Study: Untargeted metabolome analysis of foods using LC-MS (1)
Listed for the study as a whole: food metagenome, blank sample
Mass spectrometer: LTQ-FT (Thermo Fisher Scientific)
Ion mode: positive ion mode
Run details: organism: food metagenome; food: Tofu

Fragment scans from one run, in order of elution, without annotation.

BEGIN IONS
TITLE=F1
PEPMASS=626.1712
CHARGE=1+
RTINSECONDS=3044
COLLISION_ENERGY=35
608.388 100
581.228 45
414.889 43
432.096 41
410.653 31
590.637 29
207.238 27
466.274 22
600.676 19
536.024 18
593.044 16
508.331 14
479.412 14
459.921 12
END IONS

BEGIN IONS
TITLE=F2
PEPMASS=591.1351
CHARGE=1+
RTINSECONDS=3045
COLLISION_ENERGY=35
177.059 100
181.112 42
573.325 21
397.149 9
393.163 7
498.753 6
530.645 5
207.159 5
436.289 4
557.799 4
546.318 4
461.266 4
425.184 4
333.081 3
END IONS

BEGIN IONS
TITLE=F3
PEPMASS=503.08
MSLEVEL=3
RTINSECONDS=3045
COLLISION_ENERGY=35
485.111 100
381.212 58
297.110 53
339.173 47
383.181 21
363.220 16
467.076 15
364.997 11
423.174 7
261.042 5
441.164 5
399.085 4
351.270 4
218.912 3
END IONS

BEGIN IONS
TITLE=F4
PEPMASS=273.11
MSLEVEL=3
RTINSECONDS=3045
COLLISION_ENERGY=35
153.004 100
146.971 71
188.987 10
230.914 4
179.042 4
255.177 3
150.866 2
END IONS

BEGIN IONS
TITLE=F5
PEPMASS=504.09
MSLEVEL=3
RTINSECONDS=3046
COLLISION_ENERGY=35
486.124 100
382.171 33
298.123 28
381.155 17
364.226 16
340.243 15
485.243 14
297.169 13
384.183 9
220.050 8
383.304 5
339.014 5
424.056 5
366.004 4
END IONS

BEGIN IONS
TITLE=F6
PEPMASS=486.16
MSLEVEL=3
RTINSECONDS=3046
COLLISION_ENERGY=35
382.256 100
468.100 30
381.367 24
366.252 19
400.202 17
364.057 13
365.122 9
189.065 6
262.132 6
340.229 6
423.426 5
260.911 3
424.216 2
END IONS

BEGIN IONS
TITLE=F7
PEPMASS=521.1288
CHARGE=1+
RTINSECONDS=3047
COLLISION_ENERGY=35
504.138 100
486.124 46
274.204 36
273.098 32
503.239 28
382.172 27
316.092 26
315.185 18
340.190 13
381.301 11
468.109 9
298.069 9
384.156 7
485.083 7
END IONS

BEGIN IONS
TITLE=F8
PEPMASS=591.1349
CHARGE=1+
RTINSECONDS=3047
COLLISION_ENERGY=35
177.033 100
180.990 49
573.241 10
531.268 8
207.059 8
397.230 6
393.228 5
343.075 4
247.049 4
425.142 3
554.803 3
411.351 3
572.293 3
469.363 2
END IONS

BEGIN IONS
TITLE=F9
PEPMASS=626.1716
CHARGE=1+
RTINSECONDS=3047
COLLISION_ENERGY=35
608.401 100
414.667 92
560.306 76
177.185 70
344.154 24
END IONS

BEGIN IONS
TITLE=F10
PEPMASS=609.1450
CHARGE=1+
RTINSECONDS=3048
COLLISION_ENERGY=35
437.483 100
591.335 93
544.764 81
592.110 69
559.895 53
587.615 51
494.939 49
528.581 48
564.435 35
574.256 34
177.982 33
556.331 29
595.270 28
410.332 28
END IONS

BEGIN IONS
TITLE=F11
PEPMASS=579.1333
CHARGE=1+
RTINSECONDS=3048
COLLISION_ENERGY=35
273.160 100
561.285 80
560.636 47
543.188 42
417.345 23
339.306 16
548.381 16
525.228 15
315.151 14
399.235 14
539.371 12
422.939 12
441.133 12
368.366 10
END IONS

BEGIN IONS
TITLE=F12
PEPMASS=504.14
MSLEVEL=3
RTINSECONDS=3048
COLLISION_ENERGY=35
486.196 100
382.200 41
340.113 34
298.143 30
297.153 26
468.246 14
424.390 9
381.218 9
383.195 8
363.822 7
339.132 7
418.170 6
400.410 5
365.997 5
END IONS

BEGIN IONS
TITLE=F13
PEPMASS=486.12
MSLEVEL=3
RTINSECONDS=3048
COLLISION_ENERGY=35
382.271 100
381.165 52
468.134 47
366.118 33
364.190 30
400.067 24
365.313 22
424.020 20
348.255 9
281.841 7
442.476 6
221.171 6
261.209 4
189.965 3
END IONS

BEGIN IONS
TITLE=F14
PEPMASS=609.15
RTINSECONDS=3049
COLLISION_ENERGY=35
591.022 100
177.180 23
181.025 22
553.389 13
436.207 12
510.085 12
418.498 11
189.957 11
446.244 10
415.230 10
454.294 9
432.163 9
379.128 9
273.284 8
END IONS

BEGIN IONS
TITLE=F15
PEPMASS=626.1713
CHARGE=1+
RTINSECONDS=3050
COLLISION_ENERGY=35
397.024 100
607.452 92
445.124 78
591.005 67
176.967 55
463.718 52
536.937 52
463.107 47
411.049 46
321.788 30
485.460 25
235.065 21
589.968 20
END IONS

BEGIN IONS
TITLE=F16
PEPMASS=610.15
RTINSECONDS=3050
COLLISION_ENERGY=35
591.008 100
591.924 62
436.807 52
496.522 43
592.803 40
521.311 39
325.345 33
528.280 29
541.025 28
577.421 25
487.473 21
565.402 21
549.333 20
315.025 20
END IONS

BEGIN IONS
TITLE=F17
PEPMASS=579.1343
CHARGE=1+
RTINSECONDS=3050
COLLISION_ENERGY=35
273.142 100
561.214 54
519.054 23
560.084 22
421.519 22
543.051 20
569.879 18
457.141 17
438.033 16
315.183 15
381.151 13
270.984 12
434.097 12
425.300 11
END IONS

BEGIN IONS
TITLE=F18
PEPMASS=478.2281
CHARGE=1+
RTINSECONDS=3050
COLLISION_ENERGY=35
195.070 100
443.083 26
442.373 25
460.705 18
425.086 17
230.840 11
177.022 9
248.985 7
407.184 6
213.069 4
END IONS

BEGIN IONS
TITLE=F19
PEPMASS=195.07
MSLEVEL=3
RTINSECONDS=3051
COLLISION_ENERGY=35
135.040 100
177.039 94
133.119 21
124.951 16
149.085 13
151.143 6
139.200 2
106.964 2
END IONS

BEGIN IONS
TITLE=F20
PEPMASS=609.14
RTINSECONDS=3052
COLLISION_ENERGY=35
591.120 100
590.239 44
393.266 29
436.221 27
342.240 25
446.374 21
597.127 19
520.727 15
477.566 15
566.434 15
509.207 13
271.221 12
324.996 12
515.381 12
END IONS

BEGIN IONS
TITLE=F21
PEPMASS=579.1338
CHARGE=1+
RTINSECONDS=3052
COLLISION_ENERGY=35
561.251 100
314.994 50
272.934 41
543.526 29
441.233 27
498.203 21
411.285 20
492.976 19
398.086 17
296.874 14
367.220 14
558.961 13
533.296 11
337.156 11
END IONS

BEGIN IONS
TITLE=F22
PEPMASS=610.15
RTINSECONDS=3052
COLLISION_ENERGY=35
591.230 100
573.636 36
240.184 36
455.379 24
592.154 23
386.399 22
585.187 21
587.888 20
530.160 19
522.082 18
521.311 17
509.169 16
411.155 15
596.133 14
END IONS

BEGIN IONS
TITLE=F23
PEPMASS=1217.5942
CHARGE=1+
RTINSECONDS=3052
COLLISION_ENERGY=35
923.750 100
1185.362 53
509.463 50
1188.203 39
1092.456 30
1199.516 23
607.436 19
1104.099 12
END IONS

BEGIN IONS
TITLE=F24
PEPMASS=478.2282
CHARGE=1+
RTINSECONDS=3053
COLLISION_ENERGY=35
195.051 100
443.017 38
248.983 13
460.712 11
442.389 10
425.178 10
230.950 8
441.776 7
177.032 7
407.393 3
213.056 3
321.233 3
134.948 2
END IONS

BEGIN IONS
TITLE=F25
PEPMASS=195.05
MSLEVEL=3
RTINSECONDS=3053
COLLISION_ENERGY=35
135.100 100
176.948 61
153.101 21
134.454 17
124.955 13
158.971 7
92.945 4
138.957 4
120.927 3
69.075 3
95.013 2
132.984 2
106.726 2
END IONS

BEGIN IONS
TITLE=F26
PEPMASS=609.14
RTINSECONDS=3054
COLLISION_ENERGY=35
177.093 100
415.231 86
591.320 72
540.495 53
549.566 37
445.364 37
447.307 36
342.885 33
308.905 33
401.311 32
560.483 32
503.366 27
329.352 26
519.358 23
END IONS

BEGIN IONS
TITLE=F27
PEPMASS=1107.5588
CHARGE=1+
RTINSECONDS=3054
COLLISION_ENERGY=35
1035.718 100
917.359 50
622.817 48
856.213 47
944.461 29
421.121 19
END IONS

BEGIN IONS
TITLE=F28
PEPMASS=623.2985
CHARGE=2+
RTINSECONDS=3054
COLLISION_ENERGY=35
605.206 100
431.347 66
578.138 56
606.279 55
516.253 52
570.115 51
582.301 51
455.350 50
460.221 49
600.099 49
532.700 48
507.140 39
522.198 37
464.457 37
END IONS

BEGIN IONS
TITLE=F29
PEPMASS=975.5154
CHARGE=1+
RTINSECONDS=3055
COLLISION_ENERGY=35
892.262 100
813.276 58
963.525 48
857.268 43
615.499 42
597.307 41
954.682 37
946.776 34
771.191 32
474.501 31
876.097 29
457.479 29
579.640 29
965.725 27
END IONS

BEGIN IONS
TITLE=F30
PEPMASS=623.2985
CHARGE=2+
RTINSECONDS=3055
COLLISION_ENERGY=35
469.075 100
937.178 78
761.336 78
378.784 55
533.038 50
550.146 50
811.301 46
305.086 41
455.024 40
465.386 39
379.976 35
635.290 30
599.346 29
562.391 29
END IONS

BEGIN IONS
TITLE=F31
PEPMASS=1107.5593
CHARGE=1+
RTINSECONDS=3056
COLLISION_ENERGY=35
778.398 100
1026.677 38
960.522 19
942.489 19
877.646 14
982.498 11
690.178 11
END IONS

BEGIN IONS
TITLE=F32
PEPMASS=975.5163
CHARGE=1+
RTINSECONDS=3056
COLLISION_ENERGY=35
950.046 100
615.478 88
813.215 80
882.082 80
945.806 69
923.389 66
942.903 62
457.285 61
954.761 53
633.128 53
960.932 49
902.784 47
890.861 46
812.566 45
END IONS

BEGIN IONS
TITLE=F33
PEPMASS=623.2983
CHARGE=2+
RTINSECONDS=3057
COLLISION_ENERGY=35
590.370 100
604.585 68
591.644 56
563.433 54
372.232 41
910.406 38
482.209 31
575.267 27
522.297 27
774.924 23
605.492 22
373.515 19
181.094 19
568.389 18
END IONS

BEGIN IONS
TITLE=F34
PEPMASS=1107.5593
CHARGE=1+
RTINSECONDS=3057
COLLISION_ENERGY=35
943.695 100
850.147 67
946.530 59
597.331 56
571.488 38
END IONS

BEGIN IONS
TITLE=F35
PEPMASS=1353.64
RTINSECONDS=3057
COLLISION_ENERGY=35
1334.871 100
959.773 65
END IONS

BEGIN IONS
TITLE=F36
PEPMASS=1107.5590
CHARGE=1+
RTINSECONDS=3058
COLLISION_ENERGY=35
1028.545 100
599.120 45
638.074 26
END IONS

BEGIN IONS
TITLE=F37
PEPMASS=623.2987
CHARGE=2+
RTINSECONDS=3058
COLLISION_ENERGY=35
468.903 100
643.457 67
604.581 49
605.557 41
428.214 32
493.359 28
297.317 26
542.233 25
589.654 25
255.167 23
561.355 23
543.294 23
510.158 19
534.353 19
END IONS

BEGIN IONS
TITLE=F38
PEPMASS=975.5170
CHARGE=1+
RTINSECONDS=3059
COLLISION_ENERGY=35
615.415 100
916.798 78
950.960 67
457.327 60
929.469 49
597.323 48
633.078 46
813.330 41
790.754 38
898.585 27
421.182 26
439.333 24
953.470 24
857.379 17
END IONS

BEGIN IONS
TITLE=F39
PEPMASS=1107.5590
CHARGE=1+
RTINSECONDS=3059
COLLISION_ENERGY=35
944.179 100
597.482 99
879.734 44
488.178 34
593.594 24
END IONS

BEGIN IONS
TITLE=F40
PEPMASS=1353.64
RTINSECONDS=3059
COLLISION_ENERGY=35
1287.295 100
1173.046 16
379.687 12
705.721 6
END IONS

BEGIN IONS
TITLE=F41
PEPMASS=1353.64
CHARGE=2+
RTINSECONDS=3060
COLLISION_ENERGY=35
1996.864 100
1985.748 56
1998.419 50
1965.498 32
1925.667 28
1947.066 25
1929.006 20
1960.186 18
1972.508 15
1853.467 13
1977.727 10
1986.923 9
1926.517 6
1983.465 6
END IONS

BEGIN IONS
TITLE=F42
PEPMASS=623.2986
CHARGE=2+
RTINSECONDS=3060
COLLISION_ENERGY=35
469.079 100
542.139 61
937.050 43
550.155 38
775.116 35
761.059 20
460.084 19
379.089 16
469.998 15
599.058 14
605.320 13
397.269 13
461.222 13
957.222 10
END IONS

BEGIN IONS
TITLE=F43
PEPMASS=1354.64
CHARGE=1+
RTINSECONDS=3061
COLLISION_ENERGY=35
1339.395 100
1329.611 42
1333.656 28
1208.830 28
1091.346 7
END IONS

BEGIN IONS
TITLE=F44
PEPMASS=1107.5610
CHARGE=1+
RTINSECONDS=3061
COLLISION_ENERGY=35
890.701 100
877.959 75
888.129 24
1038.216 22
1020.431 20
956.513 15
END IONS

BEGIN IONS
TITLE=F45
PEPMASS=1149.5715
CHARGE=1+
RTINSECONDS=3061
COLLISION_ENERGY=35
1099.558 100
1063.987 55
909.401 19
1047.688 17
END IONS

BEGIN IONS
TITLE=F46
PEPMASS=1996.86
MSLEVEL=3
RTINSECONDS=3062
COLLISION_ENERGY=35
1971.342 100
1968.316 38
1988.422 37
1978.083 27
1985.589 19
1935.087 19
1901.808 18
1946.957 17
1964.703 14
1959.408 12
1933.107 12
1931.968 11
1925.457 10
1989.628 9
END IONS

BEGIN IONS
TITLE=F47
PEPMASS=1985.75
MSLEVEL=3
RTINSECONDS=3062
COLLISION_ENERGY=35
1974.056 100
1976.794 73
1921.151 49
1939.233 40
1972.514 35
1763.108 31
1913.468 26
1926.969 19
1800.973 16
1963.228 13
1890.800 13
1966.821 12
1975.522 10
1964.486 9
END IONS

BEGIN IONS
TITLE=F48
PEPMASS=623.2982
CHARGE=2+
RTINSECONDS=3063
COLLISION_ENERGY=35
469.172 100
937.173 78
550.110 78
541.892 73
775.102 38
760.912 34
599.228 29
460.024 24
397.152 21
388.036 20
461.031 18
811.262 17
469.999 16
372.183 14
END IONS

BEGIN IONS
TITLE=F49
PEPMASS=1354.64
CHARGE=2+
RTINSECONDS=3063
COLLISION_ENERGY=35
1991.589 100
1981.678 61
1988.796 61
1955.066 59
1971.111 21
1980.271 20
1968.479 15
1916.988 13
1987.662 11
1973.872 11
1807.408 11
1990.479 10
1976.016 10
1983.512 8
END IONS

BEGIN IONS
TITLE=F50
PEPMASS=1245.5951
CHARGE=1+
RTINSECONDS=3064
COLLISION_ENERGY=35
859.692 100
813.568 85
858.128 39
END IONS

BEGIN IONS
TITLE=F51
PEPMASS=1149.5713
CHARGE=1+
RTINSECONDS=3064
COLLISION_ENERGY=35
908.934 100
END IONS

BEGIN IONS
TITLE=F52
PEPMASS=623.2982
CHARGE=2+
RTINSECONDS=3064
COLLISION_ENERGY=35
469.391 100
542.470 75
938.088 49
460.289 42
600.453 33
776.045 27
775.114 24
601.775 24
269.824 20
452.571 19
938.726 15
461.189 15
957.705 15
605.190 15
END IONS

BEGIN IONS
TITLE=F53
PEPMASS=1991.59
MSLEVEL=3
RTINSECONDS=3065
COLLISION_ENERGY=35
1965.290 100
1988.392 65
1943.772 64
1964.158 36
1941.546 21
1966.444 13
1949.269 12
1911.123 12
1857.925 11
1962.629 8
1908.606 8
1811.696 7
1971.132 6
1893.027 6
END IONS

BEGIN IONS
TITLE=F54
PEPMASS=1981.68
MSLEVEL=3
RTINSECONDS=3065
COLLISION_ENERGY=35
1914.959 100
1972.702 48
1952.125 36
1957.160 35
1926.005 32
1968.649 31
1979.218 29
1921.433 24
1931.814 21
1955.541 19
1945.639 14
1847.323 11
1971.468 10
1938.791 10
END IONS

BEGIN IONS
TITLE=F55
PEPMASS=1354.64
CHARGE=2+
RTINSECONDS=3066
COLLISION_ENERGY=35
1925.649 100
1873.906 54
1827.637 51
1991.354 49
1930.345 48
1947.736 44
1951.078 42
1911.091 39
1971.322 35
1966.977 34
1999.848 27
1929.496 25
1954.417 24
1993.603 20
END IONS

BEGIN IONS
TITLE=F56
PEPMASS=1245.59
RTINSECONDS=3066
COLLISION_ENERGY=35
1073.557 100
1189.983 69
646.076 66
1188.239 39
958.477 35
637.301 28
562.185 22
447.870 12
END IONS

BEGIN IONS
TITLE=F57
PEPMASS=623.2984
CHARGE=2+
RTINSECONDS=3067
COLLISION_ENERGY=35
469.374 100
550.432 33
542.301 26
938.102 22
776.176 20
397.326 20
460.294 18
937.108 15
461.368 14
775.058 13
762.127 12
470.404 11
455.399 9
379.142 9
END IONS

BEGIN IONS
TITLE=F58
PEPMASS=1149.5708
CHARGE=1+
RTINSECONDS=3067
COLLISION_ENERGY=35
1128.778 100
878.035 45
1017.504 10
END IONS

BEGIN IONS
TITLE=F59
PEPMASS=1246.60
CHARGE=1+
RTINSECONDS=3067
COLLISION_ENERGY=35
908.761 100
899.801 44
1137.212 32
393.386 30
855.917 20
1188.429 16
560.375 14
844.334 13
564.921 11
895.196 7
1132.477 5
END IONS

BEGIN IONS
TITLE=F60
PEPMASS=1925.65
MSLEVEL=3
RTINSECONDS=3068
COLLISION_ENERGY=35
1869.222 100
1916.304 62
1877.175 46
1909.356 37
1855.913 10
1921.801 6
1806.744 6
1839.665 6
1629.672 5
1826.478 4
1891.029 4
1910.681 4
1874.956 3
1923.420 3
END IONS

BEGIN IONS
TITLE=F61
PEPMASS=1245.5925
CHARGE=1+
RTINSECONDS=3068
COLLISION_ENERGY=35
985.056 100
1209.493 34
359.274 27
470.760 25
1184.253 21
948.369 21
END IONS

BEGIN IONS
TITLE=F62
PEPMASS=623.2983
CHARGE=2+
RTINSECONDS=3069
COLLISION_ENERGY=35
542.372 100
469.335 97
550.464 86
938.308 42
470.686 33
937.206 33
379.413 24
762.341 20
460.390 20
598.972 17
776.498 17
775.482 16
397.460 11
600.647 10
END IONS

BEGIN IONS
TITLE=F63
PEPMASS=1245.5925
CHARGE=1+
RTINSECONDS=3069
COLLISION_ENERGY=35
909.430 100
908.454 47
1218.477 45
1148.938 29
878.513 28
1180.679 24
739.243 18
499.222 13
933.581 13
881.821 11
567.604 11
END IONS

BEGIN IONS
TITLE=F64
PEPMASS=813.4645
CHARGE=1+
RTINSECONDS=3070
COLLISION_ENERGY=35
615.287 100
457.208 59
439.372 46
421.310 23
597.389 18
754.012 10
608.985 5
758.908 4
651.605 4
283.020 4
435.229 3
291.331 3
507.127 3
411.689 3
END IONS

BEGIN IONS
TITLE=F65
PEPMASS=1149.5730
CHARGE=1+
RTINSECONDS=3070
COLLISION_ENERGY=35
809.935 100
1118.438 56
1075.448 46
991.833 35
834.384 25
1042.811 24
385.052 15
853.535 14
END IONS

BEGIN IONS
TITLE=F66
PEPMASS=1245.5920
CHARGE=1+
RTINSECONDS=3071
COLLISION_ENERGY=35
908.578 100
1194.468 75
985.156 62
479.312 61
909.264 37
1188.381 31
1210.209 29
1210.851 27
763.363 20
1105.314 14
1216.786 12
898.403 10
1024.079 8
END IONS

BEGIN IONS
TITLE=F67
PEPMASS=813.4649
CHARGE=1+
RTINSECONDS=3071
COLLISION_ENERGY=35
457.374 100
615.254 77
439.510 46
597.446 29
421.499 26
632.981 21
752.838 12
553.543 12
372.651 10
486.446 7
795.153 7
338.282 6
769.523 5
561.182 5
END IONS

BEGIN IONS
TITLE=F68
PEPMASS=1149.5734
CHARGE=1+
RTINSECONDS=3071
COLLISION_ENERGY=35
512.416 100
1083.865 98
615.200 44
END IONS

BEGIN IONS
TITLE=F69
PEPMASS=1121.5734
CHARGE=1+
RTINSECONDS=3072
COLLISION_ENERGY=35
990.027 100
790.171 24
654.011 20
878.101 20
1020.300 14
870.380 11
831.070 11
1103.102 10
869.524 10
1035.093 7
1091.828 7
778.441 6
890.025 6
941.297 6
END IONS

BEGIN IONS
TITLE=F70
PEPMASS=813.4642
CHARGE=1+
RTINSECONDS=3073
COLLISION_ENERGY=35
615.396 100
439.241 50
457.422 42
633.128 36
421.394 25
597.194 22
720.835 15
579.339 12
602.008 11
263.154 10
651.185 7
311.325 5
669.545 4
351.239 4
END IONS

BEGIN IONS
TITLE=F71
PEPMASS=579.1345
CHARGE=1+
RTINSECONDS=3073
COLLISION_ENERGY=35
273.053 100
560.477 61
329.967 59
570.371 49
561.261 33
474.417 33
534.698 30
417.414 24
353.104 23
176.844 23
315.006 22
440.966 19
525.191 18
271.266 16
END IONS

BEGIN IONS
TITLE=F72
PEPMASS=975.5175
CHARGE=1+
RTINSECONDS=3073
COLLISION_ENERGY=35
951.061 100
942.834 71
791.009 35
934.804 27
866.762 25
638.005 22
457.970 22
634.238 22
905.360 20
940.124 20
887.661 16
894.694 15
767.332 12
710.413 12
END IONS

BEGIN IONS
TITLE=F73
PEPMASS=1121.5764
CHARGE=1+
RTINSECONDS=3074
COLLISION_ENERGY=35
990.156 100
890.080 45
1090.878 44
877.924 35
941.179 30
879.187 17
766.180 17
1035.239 17
789.918 16
677.832 13
693.353 11
873.176 11
790.622 9
766.960 8
END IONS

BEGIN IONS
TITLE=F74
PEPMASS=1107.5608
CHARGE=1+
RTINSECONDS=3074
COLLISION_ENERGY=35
1027.079 100
507.335 75
586.666 64
685.475 29
650.451 29
945.999 16
474.392 9
END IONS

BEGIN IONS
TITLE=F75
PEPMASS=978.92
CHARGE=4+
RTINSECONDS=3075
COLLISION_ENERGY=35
1271.932 100
954.106 44
1987.622 38
1256.226 26
1947.330 23
1243.248 21
1213.500 21
1255.503 20
1907.920 19
1271.255 19
1990.277 16
956.034 16
1234.286 15
1161.170 14
END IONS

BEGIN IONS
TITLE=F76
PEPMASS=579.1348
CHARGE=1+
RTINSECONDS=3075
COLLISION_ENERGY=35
561.201 100
271.130 79
543.154 75
560.364 71
273.083 60
381.366 45
395.102 44
533.304 38
416.400 37
551.622 36
176.920 26
456.173 25
367.306 23
339.376 22
END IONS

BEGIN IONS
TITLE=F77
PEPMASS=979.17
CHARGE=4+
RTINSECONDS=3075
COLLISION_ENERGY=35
1271.977 100
954.355 35
1255.652 27
963.032 22
1243.261 20
1271.214 15
1267.192 15
1256.383 14
1214.102 13
1222.941 13
1266.038 12
1161.737 11
942.248 11
967.565 10
END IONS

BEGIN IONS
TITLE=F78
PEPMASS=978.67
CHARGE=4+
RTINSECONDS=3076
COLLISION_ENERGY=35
1271.614 100
1255.669 34
962.880 34
1213.581 29
1243.498 22
954.067 21
955.640 21
1161.168 14
1970.782 13
1266.298 12
925.735 12
1222.133 12
1242.785 11
1252.080 10
END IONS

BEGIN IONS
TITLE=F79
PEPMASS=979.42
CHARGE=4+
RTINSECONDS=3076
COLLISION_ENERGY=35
1271.866 100
954.219 52
1272.791 31
1255.694 27
1256.531 25
1243.928 21
1214.344 19
1213.535 15
1243.076 14
1161.418 13
1222.632 12
1235.048 12
950.929 12
1266.813 11
END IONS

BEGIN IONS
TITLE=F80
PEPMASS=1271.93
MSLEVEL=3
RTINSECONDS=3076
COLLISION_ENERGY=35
1250.610 100
1249.978 45
1244.380 23
1209.756 20
1188.268 10
1180.498 9
1159.388 7
1240.992 6
1253.087 5
1225.438 5
1210.471 5
1097.605 4
1223.017 4
1160.946 4
END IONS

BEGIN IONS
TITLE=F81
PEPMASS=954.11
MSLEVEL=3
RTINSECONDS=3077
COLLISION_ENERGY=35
917.907 100
907.970 91
931.086 70
942.450 48
938.445 42
900.740 40
878.568 40
891.701 28
924.423 27
934.013 27
871.060 18
939.241 10
387.281 8
917.084 5
END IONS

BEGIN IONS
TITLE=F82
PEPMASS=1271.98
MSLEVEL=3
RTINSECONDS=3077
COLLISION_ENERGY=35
1250.368 100
1251.018 35
1209.377 18
1244.185 17
1180.499 17
1245.116 15
1210.134 10
1188.028 9
1256.275 8
1238.572 7
1241.153 7
1235.269 6
1159.658 6
1188.635 5
END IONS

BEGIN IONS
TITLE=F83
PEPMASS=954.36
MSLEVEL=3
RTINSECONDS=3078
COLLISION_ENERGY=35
907.845 100
938.070 95
936.101 60
920.685 59
925.207 58
914.403 58
921.593 40
931.450 38
880.842 36
942.533 34
933.444 33
901.578 29
926.283 28
927.019 28
END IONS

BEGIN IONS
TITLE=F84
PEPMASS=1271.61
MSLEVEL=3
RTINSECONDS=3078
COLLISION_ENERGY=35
1250.241 100
1209.676 25
1244.168 20
1188.718 13
1180.406 10
1233.844 7
1153.148 6
1256.908 5
1246.865 5
1239.393 5
1159.313 4
1204.220 4
1199.844 4
1098.410 4
END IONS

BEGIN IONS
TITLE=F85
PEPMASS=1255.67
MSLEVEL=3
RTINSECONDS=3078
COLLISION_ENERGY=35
1234.181 100
1234.783 81
1224.680 46
1222.841 41
1135.549 28
1175.719 26
1095.924 26
1238.071 26
1199.172 18
1196.635 18
1143.187 17
1240.387 15
1228.570 15
1121.137 13
END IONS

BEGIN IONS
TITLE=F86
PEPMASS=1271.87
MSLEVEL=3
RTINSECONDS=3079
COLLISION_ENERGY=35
1250.399 100
1209.831 28
1244.417 17
1188.308 14
1241.100 13
1180.772 12
1251.220 9
1197.865 8
1150.384 6
1193.034 6
1182.535 5
1230.302 5
1097.401 5
1037.929 4
END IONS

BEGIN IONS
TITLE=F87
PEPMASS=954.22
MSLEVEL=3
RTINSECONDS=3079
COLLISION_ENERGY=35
942.458 100
938.241 99
925.307 79
934.035 74
901.047 66
849.842 54
931.277 43
836.781 37
930.271 26
940.791 25
918.772 22
907.957 15
938.938 8
919.532 7
END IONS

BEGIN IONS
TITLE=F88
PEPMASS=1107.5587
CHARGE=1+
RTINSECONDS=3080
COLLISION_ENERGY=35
1074.692 100
1075.488 81
870.634 29
804.522 29
622.864 24
1063.657 21
931.671 18
946.294 16
1098.094 10
949.529 9
1048.665 8
END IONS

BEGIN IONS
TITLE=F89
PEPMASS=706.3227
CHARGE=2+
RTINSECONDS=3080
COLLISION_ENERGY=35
439.598 100
813.430 70
857.043 65
688.389 64
597.357 57
508.281 35
547.094 34
853.582 30
1213.615 20
1086.234 19
610.275 16
1083.971 12
847.927 12
237.286 9
END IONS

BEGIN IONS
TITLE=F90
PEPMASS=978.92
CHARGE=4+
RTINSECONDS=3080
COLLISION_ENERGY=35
1271.638 100
954.120 46
1977.338 36
1256.204 35
1272.386 31
1255.430 30
1213.570 29
1243.057 26
1234.607 21
1955.351 16
942.202 15
928.479 15
962.956 14
1222.929 14
END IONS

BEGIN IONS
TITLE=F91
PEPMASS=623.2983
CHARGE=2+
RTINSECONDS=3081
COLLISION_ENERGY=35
469.020 100
550.293 70
440.805 63
775.190 59
445.504 47
588.059 36
666.350 29
591.687 26
630.708 26
1040.801 19
322.975 17
379.180 15
575.818 12
467.408 12
END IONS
